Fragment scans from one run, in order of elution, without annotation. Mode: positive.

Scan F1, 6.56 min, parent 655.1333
[467.0962] 10000
[541.1185] 8511
[210.9974] 6309
[542.1181] 5054
[468.0969] 4834
[469.0959] 3220
[543.1176] 2751
[285.0225] 2396
[615.1400] 2349
[136.9690] 1488
[616.1409] 1404
[544.1138] 1301
[359.0453] 1251
[655.1317] 1225
[470.0930] 1094
[355.0584] 1060
[617.1343] 1020
[211.9981] 998
[393.0694] 693
[299.0434] 681
[286.0222] 670
[618.1390] 570
[433.0672] 542
[239.0773] 512
[471.0942] 464
[519.2639] 446
[356.0581] 416
[184.8632] 410

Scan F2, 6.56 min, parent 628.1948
[355.0587] 10000
[299.0472] 6157
[223.0428] 5288
[284.9942] 4958
[356.0593] 3979
[225.0226] 3281
[359.0184] 2651
[357.0568] 2152
[300.0475] 1680
[285.9947] 1503
[281.0354] 1500
[371.0911] 1398
[266.9820] 1296
[224.0433] 1237
[73.0045] 943
[167.0282] 941
[360.0181] 909
[301.0459] 893
[149.0156] 820
[286.9917] 769
[341.0062] 767
[372.0909] 723
[373.0768] 719
[429.0804] 676
[226.0233] 643
[361.0169] 588
[358.0573] 563
[303.0060] 549

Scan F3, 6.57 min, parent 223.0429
[208.9895] 10000
[190.9772] 6538
[207.0094] 4717
[210.9875] 1082
[169.0071] 989
[191.9787] 897
[196.9507] 850
[209.9913] 629
[192.9751] 600
[214.9654] 550
[73.0057] 500
[194.9725] 489
[150.9943] 450
[208.0119] 450
[170.0104] 421

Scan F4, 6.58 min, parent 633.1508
[633.1501] 10000
[357.0569] 989
[301.0457] 496
[355.0594] 483
[223.0426] 470
[286.9915] 465
[356.0591] 441
[299.0482] 440
[284.9945] 411
[225.0257] 380
[361.0179] 310
[300.0487] 298
[224.0437] 248
[358.0578] 231
[285.9939] 224
[227.0213] 215
[329.2310] 175
[359.0194] 174
[226.0250] 161
[167.0280] 148
[281.0363] 144
[73.0045] 143
[359.0542] 126
[266.9813] 115
[373.0893] 112
[149.0159] 110
[302.0469] 110
[360.0165] 107

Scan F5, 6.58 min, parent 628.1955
[355.0595] 10000
[299.0480] 5376
[284.9944] 5283
[223.0427] 5103
[356.0593] 4045
[225.0233] 3252
[359.0179] 2625
[357.0558] 1823
[300.0483] 1722
[281.0346] 1495
[371.0901] 1450
[360.0183] 1166
[266.9826] 1157
[224.0443] 1144
[285.9941] 1140
[341.0066] 851
[73.0044] 737
[301.0457] 681
[149.0148] 666
[361.0148] 641
[286.9934] 635
[358.0594] 629
[167.0283] 626
[282.0353] 602
[429.0825] 589
[226.0226] 539
[373.0688] 534
[207.0108] 516

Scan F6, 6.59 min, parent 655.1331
[467.0961] 10000
[541.1202] 8906
[210.9971] 5840
[468.0948] 4595
[542.1185] 4485
[543.1133] 2939
[615.1367] 2766
[469.0972] 2583
[136.9693] 2258
[655.1348] 2258
[184.8649] 2068
[616.1396] 1838
[329.2290] 1759
[186.9714] 1410
[617.1396] 1394
[359.0430] 1339
[355.0576] 1196
[286.0260] 1180
[519.2585] 1102
[544.1212] 1062
[212.0004] 967
[285.0255] 943
[287.0139] 911
[433.0676] 840
[104.9567] 800
[239.0761] 753
[618.1360] 745
[470.0952] 682

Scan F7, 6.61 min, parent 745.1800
[745.1793] 10000
[725.4816] 141
[438.2795] 140
[724.9839] 137
[725.2331] 137
[389.2372] 135
[447.2866] 128
[355.0570] 113
[467.3043] 105
[186.0985] 91
[409.2583] 88
[737.5084] 86
[467.8001] 75
[505.3269] 70
[175.1059] 68
[409.7621] 67
[117.0580] 66
[438.7823] 66
[743.5145] 65
[215.1233] 61
[725.7371] 61
[351.2122] 60
[699.4615] 60
[728.4800] 60
[496.3238] 59
[741.4720] 57
[742.9895] 57
[742.9117] 55

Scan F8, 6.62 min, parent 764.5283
[764.5281] 10000
[745.1817] 3606
[744.8432] 3289
[745.5125] 1831
[761.7604] 1776
[762.0116] 1656
[745.8462] 1118
[762.2612] 894
[762.5089] 884
[761.5126] 862
[685.4373] 586
[750.7573] 423
[751.0083] 334
[750.5044] 333
[728.5015] 326
[762.7657] 326
[519.2570] 316
[746.1789] 303
[686.4383] 245
[725.2463] 227
[760.8637] 214
[751.2507] 207
[725.4839] 204
[751.5023] 198
[725.7449] 195
[728.9945] 192
[761.2726] 188
[746.5196] 184

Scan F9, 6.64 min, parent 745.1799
[745.1788] 10000
[725.2395] 182
[725.4871] 145
[355.0616] 129
[743.4967] 114
[175.1056] 103
[724.9862] 101
[409.2586] 98
[743.2561] 96
[496.3233] 91
[389.2386] 87
[525.3483] 81
[742.4903] 80
[743.0004] 79
[505.3299] 70
[186.0984] 69
[467.3000] 68
[724.4904] 67
[117.0576] 66
[467.8068] 62
[729.4987] 59
[506.3378] 57
[725.7437] 57
[699.4661] 55
[228.9612] 54
[346.7829] 54
[351.2142] 52
[670.9658] 52

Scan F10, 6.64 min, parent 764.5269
[764.5262] 10000
[745.1788] 3132
[744.8436] 2766
[745.5143] 2028
[761.7604] 1426
[761.5065] 1395
[745.8464] 1247
[762.2634] 1026
[762.0122] 791
[762.5154] 758
[746.1796] 500
[685.4382] 374
[750.7469] 287
[762.7668] 278
[728.4976] 265
[725.7338] 198
[519.2579] 195
[761.2800] 193
[175.1073] 190
[686.4330] 186
[728.9974] 183
[725.4907] 169
[725.2321] 165
[409.2578] 161
[761.0189] 156
[750.5004] 139
[683.2698] 136

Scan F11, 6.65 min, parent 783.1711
[783.1694] 10000
[764.1879] 1002
[764.8632] 896
[764.5239] 817
[779.5379] 775
[779.8741] 679
[779.2038] 357
[765.5204] 281
[750.7525] 265
[745.1821] 259
[765.1948] 236
[750.5048] 227
[763.5215] 208
[745.5168] 200
[762.0046] 200
[780.2097] 199
[759.8563] 194
[725.4914] 189
[633.1502] 188
[759.5255] 176
[751.5109] 172
[104.9556] 164
[763.8568] 163
[761.7553] 162
[780.2680] 156
[224.0405] 148
[356.0610] 140
[751.0029] 140

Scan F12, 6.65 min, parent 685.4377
[685.4379] 10000
[519.2579] 1295
[520.2609] 435
[184.8622] 385
[186.9708] 333
[228.9649] 144
[308.8669] 142
[366.8074] 132
[683.4587] 125
[683.2750] 122
[172.9542] 120
[447.2962] 120
[239.0729] 110

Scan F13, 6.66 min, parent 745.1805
[745.1794] 10000
[724.9893] 143
[728.9890] 122
[409.2582] 117
[725.2390] 117
[725.4854] 117
[583.3870] 109
[380.2297] 101
[117.0577] 88
[725.7352] 85
[447.2845] 79
[438.2906] 76
[157.0751] 71
[409.7549] 69
[228.9622] 68
[525.3452] 68
[505.3351] 67
[355.0583] 67
[467.2982] 67
[714.2233] 62
[371.2316] 60
[194.9775] 60
[389.2406] 60
[724.2424] 59
[186.0981] 58
[186.9727] 54
[313.1858] 53
[681.1332] 52

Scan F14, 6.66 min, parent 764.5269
[764.5273] 10000
[745.1803] 3566
[744.8454] 2755
[745.5126] 1967
[762.0139] 1662
[761.7606] 1548
[745.8517] 1243
[761.5120] 1102
[762.2637] 833
[762.5138] 789
[750.7556] 558
[685.4382] 466
[746.1845] 411
[762.7659] 360
[728.4999] 338
[750.5063] 265
[725.4871] 251
[729.0063] 242
[409.2543] 192
[750.9979] 191
[380.2389] 176
[725.2372] 160
[751.5058] 160
[746.5180] 155
[724.9777] 147
[761.2667] 147

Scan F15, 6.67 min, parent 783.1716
[783.1721] 10000
[764.5289] 1636
[764.1884] 1587
[764.8565] 1044
[779.8661] 558
[744.8466] 474
[779.5325] 458
[779.2007] 426
[780.5399] 393
[762.2690] 366
[765.1928] 348
[740.2425] 335
[739.5065] 334
[750.7469] 326
[762.0122] 326
[765.5317] 324
[763.5261] 320
[763.8588] 296
[393.2843] 281
[739.0089] 261
[751.0016] 261
[780.2089] 232
[778.8704] 221
[746.1832] 216
[765.0187] 215
[759.5170] 213
[761.7652] 211
[184.8641] 192

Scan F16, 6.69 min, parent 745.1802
[745.1798] 10000
[380.2370] 108
[728.9963] 107
[438.2811] 88
[725.2338] 88
[725.4896] 81
[725.9877] 81
[743.2383] 78
[447.2869] 73
[351.2115] 71
[117.0562] 70
[742.9958] 70
[743.5007] 69
[194.9813] 68
[467.3122] 64
[184.8621] 63
[681.1351] 62
[313.1865] 62
[737.5058] 60
[729.4835] 60
[563.3823] 59
[724.0060] 58
[743.2977] 57
[496.3217] 55
[742.4861] 55
[525.3486] 53
[371.2328] 51

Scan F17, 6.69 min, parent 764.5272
[764.5272] 10000
[745.1808] 3149
[744.8434] 2839
[745.5150] 2133
[761.7605] 1243
[762.0121] 1233
[762.2635] 959
[745.8482] 854
[761.5130] 739
[762.5098] 641
[685.4387] 500
[746.1833] 481
[751.0035] 337
[750.7513] 274
[762.7632] 218
[728.4987] 214
[686.4373] 210
[750.5070] 208
[725.2347] 200
[725.4850] 197
[763.0096] 192
[746.5123] 175
[751.2648] 174
[729.0055] 164
[228.9630] 150
[184.8639] 140
[740.5064] 137

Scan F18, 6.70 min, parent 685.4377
[685.4368] 10000
[519.2556] 1545
[520.2610] 636
[184.8637] 376
[682.1307] 249
[228.9632] 210
[681.7991] 190
[681.4654] 184
[413.2654] 161
[266.8764] 133
[176.0402] 114
[268.9897] 109
[346.7816] 106

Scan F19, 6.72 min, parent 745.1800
[745.1795] 10000
[413.2590] 152
[175.1080] 116
[725.2341] 113
[447.2838] 106
[389.2428] 98
[743.5036] 94
[467.3040] 93
[737.5046] 90
[728.9946] 82
[743.2486] 77
[438.2762] 74
[496.3246] 69
[525.3454] 66
[621.4177] 66
[380.2325] 65
[438.7832] 65
[554.8684] 62
[496.8217] 61
[194.9785] 59
[80.9897] 58
[409.2567] 58
[681.1293] 58
[742.9964] 54
[429.2789] 52
[728.4932] 52
[724.9841] 51

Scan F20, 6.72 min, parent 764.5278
[764.5276] 10000
[744.8467] 2886
[745.1785] 2803
[745.5131] 1838
[761.7606] 1255
[762.0141] 1115
[745.8482] 944
[761.5093] 694
[762.2641] 677
[762.5102] 456
[746.1859] 338
[750.7578] 271
[750.9995] 255
[685.4410] 254
[725.4838] 200
[725.2346] 194
[761.0291] 178
[762.7704] 129
[409.2583] 122
[380.2389] 120
[467.3008] 119
[519.2654] 119
[750.5052] 118

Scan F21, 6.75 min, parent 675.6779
[338.3298] 10000
[321.3029] 3340
[339.3333] 2925
[303.2891] 1925
[322.3057] 1038
[149.1023] 901
[111.0813] 806
[139.0807] 587
[128.0754] 569
[83.0456] 546
[135.0854] 542
[304.2951] 510
[97.0632] 493
[163.1212] 489
[109.0667] 484
[114.0569] 444
[123.0844] 443
[121.0675] 402

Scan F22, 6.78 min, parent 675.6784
[338.3301] 10000
[339.3335] 2529
[321.3006] 2456
[303.2902] 1594
[97.0634] 1020
[135.0849] 1011
[254.2303] 831
[184.8636] 772
[170.1270] 724
[128.0737] 713
[163.1202] 704
[156.1099] 693
[83.0459] 690
[109.0650] 673
[149.1027] 645
[81.0293] 628
[125.0629] 594
[322.3047] 580
[142.0914] 558
[177.1368] 555
[114.0578] 521
[212.1795] 482
[184.1450] 468
[139.0818] 459
[226.1972] 459
[304.2951] 442
[186.9692] 423
[111.0820] 417

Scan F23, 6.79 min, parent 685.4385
[685.4373] 10000
[519.2605] 1016
[355.0616] 350
[184.8659] 281
[520.2626] 246
[682.1386] 193
[299.0465] 189
[359.0208] 184
[268.9799] 144
[266.8716] 140
[223.0417] 125
[228.9616] 115
[681.4756] 114
[682.4620] 109
[356.0537] 108
[346.7859] 105
[214.9490] 99
[682.2111] 90
[202.8775] 82

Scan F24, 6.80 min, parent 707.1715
[707.1711] 10000
[357.0585] 282
[356.0583] 205
[355.0606] 197
[361.0161] 191
[223.0442] 170
[299.0493] 160
[301.0442] 115
[286.9964] 108
[300.0468] 108
[225.0249] 103
[359.0198] 102
[284.9952] 101
[360.0205] 95
[431.0772] 87
[358.0571] 86
[283.0335] 68
[681.1270] 67
[373.0869] 65
[343.0031] 60
[224.0434] 56
[91.0189] 52
[705.4663] 51

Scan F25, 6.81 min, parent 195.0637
[138.0350] 10000
[110.0363] 3801
[195.0645] 2512
[123.0094] 1986
[83.0215] 925
[139.0403] 911
[109.0033] 566
[154.0459] 402

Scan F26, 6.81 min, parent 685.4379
[685.4376] 10000
[359.0173] 1300
[355.0562] 1089
[519.2592] 760
[284.9939] 584
[299.0466] 562
[356.0597] 425
[223.0423] 424
[225.0204] 349
[184.8627] 332
[361.0189] 327
[429.0822] 326
[357.0534] 274
[371.0917] 274
[520.2651] 267
[683.4518] 244
[341.0027] 238
[360.0128] 222
[73.0055] 216
[285.9922] 201
[281.0341] 194
[681.7971] 184
[147.0360] 163
[268.9831] 162
[266.9791] 160
[415.0348] 151
[373.0948] 146
[430.0832] 146

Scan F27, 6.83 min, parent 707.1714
[707.1709] 10000
[357.0564] 384
[355.0587] 282
[299.0470] 202
[361.0168] 198
[356.0600] 193
[223.0420] 188
[360.0184] 139
[284.9943] 138
[301.0455] 138
[359.0173] 133
[225.0258] 128
[286.9931] 115
[358.0578] 104
[300.0486] 102
[431.0782] 96
[285.9919] 82
[224.0424] 78
[343.0049] 64
[227.0205] 55
[281.0372] 54
[149.0155] 51
[373.0903] 51

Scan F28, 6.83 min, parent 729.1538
[467.0964] 10000
[541.1180] 7275
[285.0222] 5493
[468.0974] 4048
[542.1191] 3931
[685.4389] 3669
[543.1177] 3000
[469.0965] 2708
[686.4410] 2062
[359.0467] 1365
[210.9964] 1240
[286.0230] 983
[544.1174] 955
[470.0966] 875
[729.1508] 829
[615.1383] 641
[287.0206] 634
[616.1387] 426

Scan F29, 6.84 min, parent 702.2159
[355.0589] 10000
[299.0464] 5332
[359.0179] 4724
[223.0426] 4136
[284.9950] 3218
[356.0597] 3213
[357.0584] 2079
[371.0910] 2078
[429.0820] 1995
[225.0229] 1913
[281.0354] 1477
[360.0188] 1472
[300.0466] 1469
[341.0060] 1316
[361.0170] 1214
[167.0282] 1127
[285.9956] 1072
[430.0820] 933
[297.0662] 896
[266.9828] 889
[224.0437] 826
[372.0923] 782
[149.0157] 764
[301.0458] 684
[700.4771] 667
[73.0044] 652
[286.9919] 637
[431.0798] 612

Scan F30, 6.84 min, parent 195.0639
[138.0353] 10000
[195.0636] 2698
[110.0363] 2208
[123.0105] 1421
[83.0190] 525
[109.0045] 475

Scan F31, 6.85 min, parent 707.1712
[707.1706] 10000
[357.0579] 330
[355.0590] 226
[299.0471] 183
[356.0599] 182
[361.0164] 169
[359.0188] 149
[223.0422] 141
[284.9924] 133
[225.0239] 120
[300.0491] 119
[301.0455] 115
[286.9927] 96
[360.0189] 94
[358.0570] 92
[431.0810] 85
[224.0429] 80
[373.0863] 69
[285.9952] 69
[371.0906] 65
[362.0165] 58
[73.0052] 54
[149.0150] 51
[372.0896] 50

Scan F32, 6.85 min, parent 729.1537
[467.0963] 10000
[541.1176] 7163
[285.0228] 5361
[542.1180] 4373
[468.0972] 4294
[469.0957] 2920
[543.1182] 2600
[685.4371] 2150
[210.9970] 1261
[286.0228] 1081
[359.0450] 1068
[686.4392] 966
[544.1166] 881
[729.1523] 792
[470.0954] 781
[287.0218] 584
[615.1404] 478
[136.9685] 407

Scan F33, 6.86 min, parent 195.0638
[138.0351] 10000
[195.0642] 2642
[110.0361] 2346
[123.0096] 1389
[139.0379] 526

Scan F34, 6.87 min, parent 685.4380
[685.4376] 10000
[355.0588] 3806
[359.0173] 3530
[284.9932] 1990
[223.0432] 1720
[356.0595] 1558
[299.0481] 1498
[225.0227] 1481
[360.0180] 1337
[429.0829] 1194
[519.2569] 1124
[341.0066] 928
[357.0550] 906
[371.0895] 869
[361.0139] 683
[149.0176] 654
[167.0289] 631
[281.0344] 588
[73.0050] 559
[266.9826] 555
[300.0472] 550
[430.0833] 550
[239.0762] 443
[286.9917] 431
[342.0041] 410
[285.9928] 350
[147.0368] 347
[224.0450] 341

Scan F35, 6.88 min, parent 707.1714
[707.1707] 10000
[357.0568] 349
[355.0584] 247
[356.0604] 245
[299.0485] 203
[223.0426] 198
[361.0154] 184
[284.9947] 169
[300.0476] 159
[301.0457] 156
[359.0181] 140
[225.0243] 117
[286.9923] 110
[431.0789] 103
[358.0572] 97
[360.0183] 96
[285.9936] 94
[224.0435] 89
[373.0877] 80
[73.0046] 56
[226.0246] 55
[281.0366] 53
[227.0195] 53

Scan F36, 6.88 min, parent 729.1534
[467.0965] 10000
[541.1180] 7451
[285.0225] 4932
[468.0971] 4355
[542.1185] 4233
[543.1163] 3210
[469.0948] 2827
[685.4391] 2100
[359.0462] 1147
[686.4396] 1066
[286.0231] 1046
[210.9968] 1015
[544.1151] 930
[470.0946] 754
[615.1375] 662
[729.1544] 657
[136.9694] 641
[287.0215] 486
[616.1388] 455

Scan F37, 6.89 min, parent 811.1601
[764.5281] 10000
[764.1926] 8564
[764.8608] 8130
[467.0935] 5728
[541.1160] 4917
[808.5549] 4749
[285.0250] 3914
[765.1949] 3159
[729.1497] 2979
[808.2255] 2494
[468.0985] 2454
[765.5193] 2444
[809.0398] 2439
[776.0251] 2344
[809.5429] 2289
[381.0316] 2244
[469.0930] 2114
[808.8862] 2024
[529.0763] 2014
[783.8727] 2000
[776.5212] 1949
[730.1505] 1909
[744.8409] 1759
[783.5432] 1580
[542.1161] 1514
[543.1139] 1504
[745.1794] 1479
[763.8568] 1459

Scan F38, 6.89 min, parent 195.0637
[138.0350] 10000
[195.0634] 2427
[110.0346] 2238
[123.0112] 827
[83.0194] 462

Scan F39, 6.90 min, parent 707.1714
[707.1706] 10000
[357.0576] 370
[355.0585] 266
[356.0603] 207
[361.0161] 193
[223.0430] 188
[299.0480] 183
[301.0463] 164
[359.0182] 145
[286.9937] 123
[360.0188] 117
[225.0247] 113
[284.9939] 112
[300.0474] 101
[358.0567] 94
[285.9952] 86
[167.0293] 85
[431.0807] 83
[373.0894] 73
[224.0449] 66
[73.0051] 61
[227.0207] 55
[372.0915] 52
[281.0351] 51

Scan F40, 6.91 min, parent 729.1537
[467.0963] 10000
[541.1177] 8081
[285.0230] 5654
[468.0971] 4624
[542.1188] 4290
[469.0958] 3020
[543.1171] 2969
[685.4374] 2627
[686.4419] 1420
[210.9975] 1388
[286.0238] 1191
[359.0452] 1042
[544.1157] 921
[470.0960] 850
[729.1536] 757
[615.1411] 731
[287.0210] 615
[616.1373] 520
[136.9695] 475

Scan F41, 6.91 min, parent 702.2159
[355.0586] 10000
[299.0468] 5605
[223.0422] 4419
[359.0179] 4294
[356.0597] 3552
[284.9944] 3335
[225.0229] 2185
[357.0572] 2006
[371.0909] 1912
[429.0811] 1866
[360.0184] 1670
[300.0479] 1541
[341.0058] 1447
[281.0355] 1406
[167.0281] 1184
[224.0438] 1089
[361.0158] 1077
[430.0824] 1019
[266.9823] 999
[297.0677] 981
[700.4779] 931
[301.0457] 883
[372.0927] 843
[285.9965] 815
[73.0042] 728
[149.0150] 720
[373.0850] 662
[700.1483] 605

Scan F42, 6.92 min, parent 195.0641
[138.0352] 10000
[195.0648] 3132
[110.0358] 2262
[123.0100] 1553
[83.0203] 643
[139.0352] 518
[109.0038] 416

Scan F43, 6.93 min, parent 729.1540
[685.4369] 10000
[686.4414] 5518
[467.0961] 4651
[541.1168] 3655
[468.0958] 2423
[285.0223] 2307
[542.1199] 1805
[687.4433] 1265
[543.1121] 1226
[469.0968] 1105
[359.0408] 810
[286.0223] 726
[725.4963] 671
[184.8638] 617
[544.1174] 569
[250.1585] 531
[210.9987] 520
[725.7416] 499
[700.4709] 483
[681.1260] 439
[726.4899] 436
[726.1641] 418

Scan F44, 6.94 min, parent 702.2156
[355.0587] 10000
[700.4820] 6758
[299.0467] 6255
[223.0443] 4656
[700.1477] 4573
[359.0149] 4343
[284.9951] 3315
[225.0214] 3035
[300.0458] 2705
[356.0571] 2686
[360.0158] 2385
[699.4744] 2290
[357.0559] 1709
[371.0906] 1683
[429.0810] 1525
[680.7988] 1525
[341.0058] 1467
[184.8654] 1396
[372.0909] 1320
[228.9625] 1295
[281.0343] 1231
[167.0271] 1116
[430.0824] 1110
[73.0051] 1097
[301.0497] 1084
[361.0157] 1039
[681.1304] 1033
[285.9940] 995

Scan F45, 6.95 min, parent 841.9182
[841.9169] 10000
[783.8733] 2527
[783.5413] 1853
[838.5629] 1725
[838.3068] 1263
[784.2115] 1069
[801.7923] 940
[764.5297] 923
[764.8563] 923
[824.0550] 848
[764.1898] 788
[779.2009] 783
[838.8174] 775
[798.2891] 757
[838.0645] 737
[784.5411] 679
[824.3073] 677
[779.5422] 673
[839.0707] 590
[822.8970] 576
[822.5657] 575
[798.5392] 554
[798.0408] 478
[707.1719] 476
[793.8812] 466
[776.2724] 461
[802.0409] 446
[823.7974] 416

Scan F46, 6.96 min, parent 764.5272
[764.5271] 10000
[745.1770] 922
[744.8443] 864
[745.5138] 632
[762.0082] 464
[761.7633] 444
[745.8484] 217
[685.4360] 210
[761.5036] 205
[762.5118] 190
[762.2601] 182
[751.0001] 167
[724.2455] 131
[761.0181] 120
[389.2393] 113
[750.5031] 110
[467.3053] 108
[750.7554] 108
[761.2668] 98
[725.2371] 93
[746.1783] 91
[438.2828] 90
[686.4440] 90
[583.3983] 85
[728.4896] 84
[409.2557] 83
[700.4827] 81
[762.7531] 78

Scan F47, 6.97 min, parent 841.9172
[841.9178] 10000
[783.8715] 2125
[783.5431] 1644
[784.2062] 1548
[838.5617] 1313
[802.0400] 1121
[838.3134] 1113
[838.8127] 1101
[764.5264] 927
[779.2043] 878
[823.5444] 815
[784.5457] 804
[838.0707] 797
[824.0504] 742
[764.1891] 681
[798.5417] 666
[776.5228] 649
[778.8654] 641
[744.8445] 609
[798.2872] 596
[801.7855] 591
[801.5327] 588
[764.8596] 575
[779.5410] 569
[822.2353] 546
[802.2836] 500
[823.8005] 497
[797.7867] 485

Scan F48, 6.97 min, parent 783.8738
[783.8735] 10000
[764.5275] 6567
[764.1923] 6006
[764.8611] 3176
[765.1975] 2457
[739.7467] 1342
[739.9951] 1109
[765.2633] 986
[763.8556] 923
[765.5256] 813
[751.2516] 751
[739.0009] 706
[739.4956] 706
[750.7562] 697
[780.2092] 684
[745.1793] 627
[738.5040] 600
[780.5280] 577
[780.2798] 555
[754.5164] 549
[751.0071] 518
[779.8713] 512
[765.8703] 485
[739.2556] 484
[738.7563] 474
[765.7664] 449
[765.0145] 425
[750.5125] 421

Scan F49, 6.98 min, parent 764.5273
[764.5278] 10000
[745.1782] 791
[744.8428] 753
[745.5159] 400
[761.5132] 286
[762.0034] 278
[762.5083] 250
[685.4364] 223
[762.2587] 203
[761.7571] 199
[745.8486] 197
[724.2473] 143
[750.7520] 141
[496.3263] 117
[750.5070] 113
[751.0015] 108
[700.4799] 100
[746.1862] 99
[761.2711] 94
[751.2473] 80
[728.4980] 80
[380.2351] 78
[554.3677] 73
[762.9120] 72
[117.0560] 70
[409.2581] 68
[724.7402] 68
[186.0988] 67

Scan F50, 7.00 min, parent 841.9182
[841.9174] 10000
[783.8719] 2510
[783.5393] 2241
[784.2059] 1770
[838.3134] 1584
[838.5667] 1439
[764.1925] 1134
[838.8116] 1069
[764.5267] 1036
[779.2021] 1002
[801.7774] 840
[824.3003] 698
[802.0486] 693
[823.5585] 676
[784.5374] 671
[838.0673] 658
[764.8680] 618
[801.5410] 572
[779.5308] 564
[822.5796] 544
[823.8044] 515
[839.5583] 487
[824.0536] 482
[776.0168] 478
[812.7993] 452
[822.2372] 416
[784.8730] 410
[798.0409] 408

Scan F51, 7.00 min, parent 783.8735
[783.8743] 10000
[764.5284] 6475
[764.1918] 5806
[764.8619] 3411
[765.1964] 1659
[765.5212] 1432
[739.7473] 1003
[739.9981] 970
[739.5024] 928
[738.7578] 814
[765.2639] 801
[780.5286] 637
[739.0150] 621
[765.7646] 572
[750.7557] 568
[763.8540] 562
[781.5267] 540
[780.2004] 531
[763.5143] 528
[780.2736] 497
[750.5012] 493
[751.0051] 433
[751.2540] 432
[779.8699] 430
[745.1820] 412
[765.0154] 404
[740.4937] 361
[744.8489] 319

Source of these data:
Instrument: impact HD
This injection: run type: blank
Project: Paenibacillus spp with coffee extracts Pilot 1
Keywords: Paenibacillus, Coffee
